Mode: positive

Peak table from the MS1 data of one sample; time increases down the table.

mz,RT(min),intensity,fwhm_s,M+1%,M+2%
573.410,14.33,1.3e1,3,-,-
391.293,14.33,9.1e0,4,-,-
615.411,14.34,2.3e1,5,-,-
505.254,14.35,2.3e1,6,-,-
634.424,14.35,2.0e1,4,-,-
371.277,14.35,9.1e0,5,-,-
145.957,14.36,3.4e1,13,-,-
182.972,14.37,3.0e1,5,-,-
142.999,14.37,2.0e1,8,-,-
158.972,14.38,1.2e1,7,-,-
582.604,14.38,1.1e1,2,-,-
616.575,14.38,1.1e1,3,-,-
101.509,14.39,1.2e1,5,-,-
639.144,14.40,1.2e1,7,-,-
510.509,14.40,1.0e1,4,-,-
270.101,14.42,2.4e1,14,-,-
144.991,14.42,1.8e1,4,-,-
141.983,14.43,4.6e1,13,-,-
101.012,14.43,1.1e1,4,-,-
378.361,14.43,9.1e0,5,-,-
115.970,14.43,2.8e1,6,-,-
399.312,14.43,1.3e1,5,-,-
156.995,14.44,1.4e1,6,-,-
422.387,14.44,1.1e1,6,-,-
286.908,14.44,1.0e1,6,-,-
314.282,14.44,9.1e0,7,-,-
141.989,14.45,4.1e1,7,-,-
524.519,14.45,1.2e1,5,-,-
271.093,14.45,1.1e1,3,-,-
496.480,14.46,1.3e1,2,-,-
638.683,14.46,9.1e0,3,-,-
508.491,14.47,1.8e1,8,-,-
839.518,14.47,1.5e1,5,-,-
179.001,14.47,9.1e0,4,-,-
142.995,14.48,2.1e1,13,-,-
138.986,14.48,1.2e1,3,-,-
483.277,14.48,1.2e1,3,-,-
101.506,14.48,9.1e0,7,-,-
451.403,14.48,9.1e0,4,-,-
270.097,14.49,3.2e1,9,-,-
562.532,14.49,1.3e1,10,-,-
505.263,14.49,3.0e1,12,-,-
539.203,14.50,3.6e1,18,-,-
490.438,14.50,1.1e1,4,-,-
112.087,14.51,9.8e0,6,-,-
138.979,14.52,1.7e1,7,-,-
594.604,14.52,1.6e1,5,-,-
125.977,14.52,1.2e1,4,-,-
530.480,14.52,9.1e0,4,-,-
541.200,14.53,2.9e1,6,-,-
311.262,14.53,2.9e1,8,-,-
338.344,14.53,1.2e1,3,-,-
245.885,14.54,2.9e1,5,-,-
483.286,14.54,1.3e1,4,-,-
582.594,14.54,1.0e1,3,-,-
284.915,14.54,2.7e1,4,-,-
158.969,14.54,1.5e1,3,-,-
715.202,14.54,1.3e1,6,-,-
102.130,14.54,1.1e1,3,-,-
244.891,14.55,1.1e1,5,-,-
100.962,14.55,1.0e1,6,-,-
165.996,14.56,2.1e1,10,-,-
467.281,14.56,1.8e1,9,-,-
606.608,14.56,1.6e1,5,-,-
634.637,14.56,1.5e1,3,-,-
588.555,14.56,1.0e1,4,-,-
574.538,14.56,9.1e0,6,-,-
539.199,14.57,3.6e1,3,-,-
618.604,14.57,1.4e1,9,-,-
182.197,14.57,1.1e1,4,-,-
548.524,14.57,1.0e1,6,-,-
271.098,14.58,1.2e1,7,-,-
113.967,14.58,1.2e1,10,-,-
302.982,14.59,1.2e1,7,-,-
452.436,14.59,1.0e1,6,-,-
110.021,14.60,1.8e1,5,-,-
448.260,14.60,2.4e1,7,-,-
534.509,14.60,1.5e1,3,-,-
440.442,14.60,1.4e1,5,-,-
466.264,14.61,2.7e1,6,-,-
608.629,14.61,1.9e1,5,-,-
576.556,14.61,1.7e1,4,-,-
506.478,14.61,1.6e1,4,-,-
245.890,14.62,2.5e1,5,-,-
117.964,14.62,9.1e0,12,-,-
524.514,14.63,1.3e1,6,-,-
562.547,14.64,1.4e1,9,-,-
622.644,14.64,1.2e1,8,-,-
632.628,14.64,1.1e1,4,-,-
478.449,14.64,1.0e1,6,-,-
101.508,14.65,1.5e1,3,-,-
564.551,14.65,1.5e1,11,-,-
646.634,14.65,1.1e1,4,-,-
312.268,14.65,1.0e1,5,-,-
256.267,14.66,3.0e1,6,-,-
223.997,14.66,2.7e1,10,-,-
380.342,14.66,1.1e1,9,-,-
182.195,14.67,1.0e1,3,-,-
591.587,14.67,9.1e0,4,-,-
284.919,14.68,2.8e1,6,-,-
